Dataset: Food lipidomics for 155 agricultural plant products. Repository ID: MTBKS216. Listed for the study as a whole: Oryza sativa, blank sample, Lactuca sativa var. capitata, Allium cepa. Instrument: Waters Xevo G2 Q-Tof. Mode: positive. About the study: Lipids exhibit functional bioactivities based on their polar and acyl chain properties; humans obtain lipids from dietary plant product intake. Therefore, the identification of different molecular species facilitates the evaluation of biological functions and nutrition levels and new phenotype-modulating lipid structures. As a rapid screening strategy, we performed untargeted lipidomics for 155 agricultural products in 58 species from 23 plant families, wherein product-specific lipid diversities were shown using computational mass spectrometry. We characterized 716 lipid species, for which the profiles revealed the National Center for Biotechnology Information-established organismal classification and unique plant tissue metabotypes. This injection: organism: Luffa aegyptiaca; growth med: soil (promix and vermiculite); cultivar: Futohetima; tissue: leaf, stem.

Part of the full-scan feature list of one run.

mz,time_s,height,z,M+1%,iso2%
190.9555,824,6.4e2,-,-,-
171.1484,825,9.6e2,-,-,-
156.1366,827,3.7e2,-,-,-
118.0858,827,3.5e2,-,-,-
170.1251,828,6.0e2,-,-,-
146.9789,828,5.0e2,-,-,-
199.1689,829,3.2e2,-,-,-
171.1258,829,3.5e2,-,-,-
170.1280,830,6.9e2,-,-,-
149.9298,831,9.0e2,-,-,-
147.9307,831,1.1e3,-,-,-
188.9569,833,5.4e2,-,-,-
190.9531,833,9.5e2,-,-,-
103.9543,833,4.1e2,-,-,-
111.0940,834,4.0e2,-,-,-
147.9294,834,1.4e3,-,-,-
196.9998,834,3.3e2,-,-,-
188.9551,835,6.4e2,-,-,-
149.9327,835,5.9e2,-,-,-
169.1346,837,5.7e2,-,-,-
170.1307,837,3.9e2,-,-,-
171.1495,838,7.2e2,-,-,-
113.0721,838,3.5e2,-,-,-
188.9585,838,9.1e2,-,-,-
149.0235,839,6.5e2,-,-,-
170.1305,839,6.0e2,-,-,-
190.9574,840,8.5e2,-,-,-
169.1294,841,4.1e2,-,-,-
129.1003,841,3.4e2,-,-,-
199.1715,842,3.9e2,-,-,-
149.0274,842,3.2e2,-,-,-
149.9289,842,7.1e2,-,-,-
170.1279,842,6.1e2,-,-,-
155.9685,842,4.4e2,-,-,-
171.1517,844,5.9e2,-,-,-
171.1477,845,1.0e3,-,-,-
170.1249,845,5.6e2,-,-,-
149.9315,846,8.5e2,-,-,-
207.1581,847,3.1e2,-,-,-
147.9341,847,9.2e2,-,-,-
128.1083,847,3.4e2,-,-,-
199.1681,847,3.4e2,-,-,-
171.1509,848,7.1e2,-,-,-
170.1278,849,7.3e2,-,-,-
170.1307,850,5.0e2,-,-,-
113.0678,851,3.5e2,-,-,-
190.9599,851,6.5e2,-,-,-
171.1502,851,6.1e2,-,-,-
147.9367,852,4.6e2,-,-,-
146.9824,852,5.2e2,-,-,-
146.9799,853,4.7e2,-,-,-
188.9581,854,8.2e2,-,-,-
169.1302,855,3.5e2,-,-,-
114.0933,856,3.6e2,-,-,-
169.1347,856,3.5e2,-,-,-
170.1251,857,3.7e2,-,-,-
147.9319,857,8.0e2,-,-,-
155.9704,857,3.6e2,-,-,-
156.1396,859,3.5e2,-,-,-
169.1309,859,3.2e2,-,-,-
190.9535,860,4.8e2,-,-,-
146.9808,861,5.9e2,-,-,-
169.1338,861,4.4e2,-,-,-
147.9296,862,9.0e2,-,-,-
113.0707,863,3.0e2,-,-,-
213.1848,864,3.6e2,-,-,-
122.0697,865,3.1e2,-,-,-
147.9329,866,6.4e2,-,-,-
139.1125,866,4.5e2,-,-,-
146.9787,867,6.3e2,-,-,-
111.0918,867,3.3e2,-,-,-
118.0858,869,3.8e2,-,-,-
